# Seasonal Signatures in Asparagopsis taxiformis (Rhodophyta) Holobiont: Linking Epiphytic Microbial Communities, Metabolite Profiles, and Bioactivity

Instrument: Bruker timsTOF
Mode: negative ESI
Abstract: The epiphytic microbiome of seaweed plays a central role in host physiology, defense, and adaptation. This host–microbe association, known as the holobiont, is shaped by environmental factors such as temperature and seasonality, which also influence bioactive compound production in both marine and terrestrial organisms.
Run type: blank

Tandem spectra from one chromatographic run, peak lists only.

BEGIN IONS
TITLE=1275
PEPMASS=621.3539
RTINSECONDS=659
541.426 100
533.374 87
285.070 81
604.447 70
619.462 59
621.347 55
621.355 55
542.432 53
619.494 51
365.185 49
END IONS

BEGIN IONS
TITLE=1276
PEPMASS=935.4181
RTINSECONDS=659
126.905 100
935.409 3
END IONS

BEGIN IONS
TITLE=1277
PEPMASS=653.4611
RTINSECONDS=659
312.292 100
484.308 38
313.296 31
145.028 21
189.018 18
162.982 16
171.005 11
485.310 11
118.991 10
618.489 10
105.017 8
163.042 8
END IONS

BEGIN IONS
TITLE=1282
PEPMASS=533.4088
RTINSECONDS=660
473.385 100
474.387 35
475.388 7
END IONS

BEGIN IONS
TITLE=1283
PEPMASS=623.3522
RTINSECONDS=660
541.426 100
285.069 76
542.421 60
283.069 51
542.456 39
621.355 36
547.379 35
END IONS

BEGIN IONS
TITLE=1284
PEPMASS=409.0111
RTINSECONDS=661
389.253 100
390.258 31
390.244 20
END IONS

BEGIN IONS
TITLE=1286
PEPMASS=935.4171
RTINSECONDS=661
126.905 100
172.913 3
935.417 3
END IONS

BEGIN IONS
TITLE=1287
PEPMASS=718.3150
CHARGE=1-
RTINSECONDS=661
312.291 100
313.294 18
END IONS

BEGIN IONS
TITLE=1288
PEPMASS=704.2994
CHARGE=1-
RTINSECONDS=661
312.290 100
642.577 94
643.579 45
313.292 25
126.906 14
644.582 14
641.567 13
320.852 9
409.014 8
702.538 8
END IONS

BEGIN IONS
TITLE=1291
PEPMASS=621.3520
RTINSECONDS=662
541.429 100
283.072 54
365.193 39
285.067 35
603.452 34
533.379 34
621.350 32
END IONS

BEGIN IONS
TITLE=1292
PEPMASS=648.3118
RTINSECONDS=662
593.309 100
END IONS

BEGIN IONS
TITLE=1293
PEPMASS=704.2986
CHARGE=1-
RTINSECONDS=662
642.575 100
643.575 64
312.290 45
644.586 18
644.573 16
641.578 15
313.293 8
126.906 8
END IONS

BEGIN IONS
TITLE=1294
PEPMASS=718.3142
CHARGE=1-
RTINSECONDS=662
312.291 100
313.294 21
314.296 3
END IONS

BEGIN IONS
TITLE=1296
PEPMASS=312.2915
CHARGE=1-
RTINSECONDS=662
312.290 100
264.270 22
END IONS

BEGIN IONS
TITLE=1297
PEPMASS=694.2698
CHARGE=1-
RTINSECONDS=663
126.904 100
677.434 75
END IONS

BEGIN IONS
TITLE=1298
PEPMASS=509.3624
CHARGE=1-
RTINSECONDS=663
363.188 100
433.267 54
364.188 33
END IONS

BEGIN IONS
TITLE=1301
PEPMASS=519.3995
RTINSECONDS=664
473.388 100
474.389 47
424.418 5
473.354 5
END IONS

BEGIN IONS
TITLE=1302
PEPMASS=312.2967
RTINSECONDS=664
266.285 100
264.272 91
312.299 91
221.069 76
END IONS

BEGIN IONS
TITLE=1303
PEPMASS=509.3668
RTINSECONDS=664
363.189 100
433.265 94
126.905 88
END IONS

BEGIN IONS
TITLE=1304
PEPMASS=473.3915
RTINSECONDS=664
473.385 100
219.088 22
457.353 16
387.273 8
458.360 7
211.205 4
143.107 4
END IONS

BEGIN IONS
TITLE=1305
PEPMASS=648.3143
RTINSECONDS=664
100.003 100
283.215 91
END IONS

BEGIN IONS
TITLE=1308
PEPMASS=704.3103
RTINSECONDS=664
642.577 100
312.293 43
643.580 37
313.294 12
641.578 10
644.579 7
645.578 7
126.906 6
324.289 6
644.553 4
END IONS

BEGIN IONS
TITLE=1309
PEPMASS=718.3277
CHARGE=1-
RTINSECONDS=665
312.292 100
313.297 21
598.275 3
578.263 2
314.298 2
END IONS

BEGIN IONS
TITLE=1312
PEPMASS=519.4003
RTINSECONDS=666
473.386 100
474.389 50
475.387 6
END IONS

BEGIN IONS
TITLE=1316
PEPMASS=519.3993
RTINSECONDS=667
473.385 100
474.388 20
329.285 7
475.391 6
460.389 6
END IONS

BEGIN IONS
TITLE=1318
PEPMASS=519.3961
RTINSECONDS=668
473.386 100
474.390 52
475.391 8
END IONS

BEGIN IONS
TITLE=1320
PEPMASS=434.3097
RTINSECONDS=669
312.292 100
END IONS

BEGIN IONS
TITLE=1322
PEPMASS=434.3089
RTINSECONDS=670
312.292 100
END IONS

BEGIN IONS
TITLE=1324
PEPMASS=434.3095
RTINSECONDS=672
312.288 100
313.297 90
365.163 38
END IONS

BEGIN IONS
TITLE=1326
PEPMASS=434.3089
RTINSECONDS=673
312.293 100
313.294 77
END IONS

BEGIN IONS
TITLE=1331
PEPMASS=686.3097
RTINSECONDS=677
641.572 100
642.574 20
312.289 16
212.976 14
END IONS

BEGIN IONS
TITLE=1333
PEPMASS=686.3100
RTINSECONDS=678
641.575 100
642.581 29
312.295 22
641.536 16
END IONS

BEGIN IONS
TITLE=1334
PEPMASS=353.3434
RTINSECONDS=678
353.342 100
301.035 21
END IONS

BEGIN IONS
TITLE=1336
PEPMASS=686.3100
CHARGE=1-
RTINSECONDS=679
641.573 100
312.291 28
642.576 28
END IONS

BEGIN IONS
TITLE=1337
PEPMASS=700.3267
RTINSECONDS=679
641.573 100
312.294 31
642.575 24
313.293 12
516.274 9
216.990 7
285.986 5
312.273 5
END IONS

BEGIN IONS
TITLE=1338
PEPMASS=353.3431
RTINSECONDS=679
353.343 100
END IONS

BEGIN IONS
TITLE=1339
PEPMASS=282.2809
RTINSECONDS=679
281.250 100
END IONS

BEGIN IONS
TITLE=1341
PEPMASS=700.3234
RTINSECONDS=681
641.575 100
312.290 43
642.571 26
496.278 10
643.575 10
END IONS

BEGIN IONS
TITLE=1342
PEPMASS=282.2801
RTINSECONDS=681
282.275 100
END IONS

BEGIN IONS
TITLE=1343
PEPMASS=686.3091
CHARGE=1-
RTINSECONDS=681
641.576 100
312.293 24
642.571 19
313.292 16
END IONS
